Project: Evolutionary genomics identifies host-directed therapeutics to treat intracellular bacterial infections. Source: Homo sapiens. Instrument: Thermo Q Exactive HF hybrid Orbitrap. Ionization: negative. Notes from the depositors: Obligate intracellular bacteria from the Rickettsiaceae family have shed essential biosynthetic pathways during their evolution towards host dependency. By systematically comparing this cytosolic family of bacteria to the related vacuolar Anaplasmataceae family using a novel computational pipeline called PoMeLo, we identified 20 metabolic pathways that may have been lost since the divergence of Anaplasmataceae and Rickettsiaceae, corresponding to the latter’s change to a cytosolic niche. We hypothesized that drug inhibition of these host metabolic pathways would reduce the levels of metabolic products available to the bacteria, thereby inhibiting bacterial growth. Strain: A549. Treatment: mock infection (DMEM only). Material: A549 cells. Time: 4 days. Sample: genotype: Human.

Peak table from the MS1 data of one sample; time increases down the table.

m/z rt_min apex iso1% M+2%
290.4356 10.69 4.1e5 - -
400.4181 10.69 1.8e5 - -
78.9590 10.70 4.9e5 - -
389.9021 10.71 5.2e5 - -
401.9171 10.71 3.1e5 33 -
90.9875 10.71 2.3e5 - -
61.9882 10.73 5.4e5 - -
78.9590 10.74 4.8e5 - -
575.6302 10.77 1.3e5 19 -
126.9049 10.77 9.1e5 - -
78.9590 10.78 5.3e5 - -
597.1515 10.78 2.2e5 40 -
126.9050 10.79 8.7e5 - -
78.9590 10.79 5.1e5 - -
126.9050 10.81 8.6e5 - -
240.9143 10.82 2.4e5 - -
61.9883 10.82 6.2e5 - -
78.9590 10.83 4.5e5 - -
126.9050 10.83 8.6e5 - -
78.9590 10.85 4.9e5 - -
90.9884 10.85 1.9e5 - -
390.4034 10.85 1.3e5 - -
126.9050 10.86 8.8e5 - -
90.9875 10.87 2.2e5 - -
96.9517 10.88 1.1e5 - -
87.0088 10.89 3.7e5 - -
96.9877 10.89 1.1e5 - -
61.9883 10.90 6.9e5 - -
78.9591 10.91 5.1e5 - -
389.4102 10.91 1.6e5 - -
126.9050 10.92 8.9e5 - -
409.4133 10.92 2.7e5 27 -
90.9870 10.94 1.8e5 - -
91.0187 10.94 1.5e5 - -
96.9864 10.94 1.1e5 - -
126.9050 10.95 8.7e5 - -
78.9590 10.99 4.6e5 - -
126.9050 11.02 8.7e5 - -
91.0202 11.02 2.0e5 - -
90.9877 11.03 2.2e5 - -
91.0190 11.04 2.0e5 - -
90.9869 11.04 1.9e5 - -
126.9050 11.07 9.6e5 - -
61.9882 11.08 7.3e5 - -
102.9487 11.08 2.9e5 - -
126.9050 11.10 9.5e5 - -
78.9590 11.10 4.9e5 - -
90.9880 11.10 2.2e5 - -
91.0190 11.11 1.8e5 - -
61.9882 11.12 8.1e5 - -
78.9590 11.13 4.3e5 - -
91.0195 11.13 2.1e5 - -
61.9882 11.14 7.7e5 - -
126.9049 11.15 9.3e5 - -
90.9874 11.15 2.3e5 - -
78.9590 11.17 4.5e5 - -
61.9882 11.18 8.4e5 - -
87.0088 11.19 4.0e5 - -
61.9882 11.21 7.9e5 - -
91.0197 11.21 2.0e5 - -
78.9590 11.22 4.6e5 - -
96.9525 11.23 1.1e5 - -
78.9590 11.24 4.4e5 - -
96.9876 11.24 1.1e5 - -
126.9049 11.25 9.1e5 - -
91.0199 11.26 2.1e5 - -
87.0088 11.26 3.8e5 - -
78.9590 11.27 4.5e5 - -
90.9882 11.27 2.3e5 - -
126.9050 11.28 9.1e5 - -
78.9590 11.30 4.5e5 - -
61.9883 11.30 8.8e5 - -
87.0088 11.30 4.0e5 - -
102.9487 11.30 2.7e5 - -
78.9590 11.33 4.7e5 - -
61.9883 11.33 8.7e5 - -
126.9050 11.34 9.4e5 - -
87.0088 11.34 4.2e5 - -
90.9880 11.34 2.1e5 - -
96.9525 11.34 1.0e5 - -
78.9591 11.38 4.5e5 - -
91.0192 11.40 2.2e5 - -
61.9883 11.41 8.3e5 - -
61.9883 11.43 8.7e5 - -
78.9590 11.43 4.4e5 - -
78.9590 11.47 4.3e5 - -
61.9882 11.47 8.4e5 - -
126.9050 11.49 9.6e5 - -
90.9881 11.49 2.0e5 - -
91.0203 11.49 1.6e5 - -
96.9525 11.49 1.0e5 - -
61.9882 11.51 9.0e5 - -
78.9590 11.51 4.0e5 - -
78.9590 11.54 3.9e5 - -
126.9049 11.55 1.0e6 - -
96.9867 11.58 1.1e5 - -
146.9386 11.59 1.3e6 - -
61.9883 11.59 9.2e5 - -
146.9386 11.62 1.3e6 - -
61.9883 11.62 9.9e5 - -
78.9591 11.62 4.3e5 - -
61.9883 11.64 9.1e5 - -
146.9386 11.65 1.2e6 - -
126.9050 11.65 9.3e5 - -
78.9590 11.65 4.1e5 - -
61.9883 11.67 9.2e5 - -
126.9050 11.67 9.9e5 - -
152.9785 11.67 2.4e5 - -
96.9868 11.69 1.0e5 - -
146.9386 11.70 1.3e6 - -
87.0088 11.71 4.5e5 - -
78.9591 11.71 4.0e5 - -
124.0403 11.71 2.0e5 - -
146.9386 11.73 1.3e6 - -
61.9883 11.73 8.6e5 - -
90.9878 11.74 2.0e5 - -
146.9386 11.78 1.2e6 - -
126.9050 11.80 9.6e5 - -
87.0088 11.80 4.4e5 - -
126.9050 11.81 8.8e5 - -
78.9591 11.82 3.7e5 - -
61.9883 11.83 9.1e5 - -
87.0088 11.83 4.1e5 - -
146.9386 11.84 1.2e6 - -
126.9050 11.87 9.9e5 - -
61.9883 11.89 9.0e5 - -
78.9590 11.89 3.6e5 - -
87.0088 11.89 4.5e5 - -
78.9591 11.91 3.6e5 - -
87.0088 11.92 4.4e5 - -
126.9050 11.94 9.4e5 - -
91.0205 11.94 1.6e5 - -
78.9590 11.96 3.7e5 - -
90.9875 11.96 2.2e5 - -
61.9883 11.98 1.0e6 - -
126.9050 11.98 9.9e5 - -
78.9590 12.00 3.4e5 - -
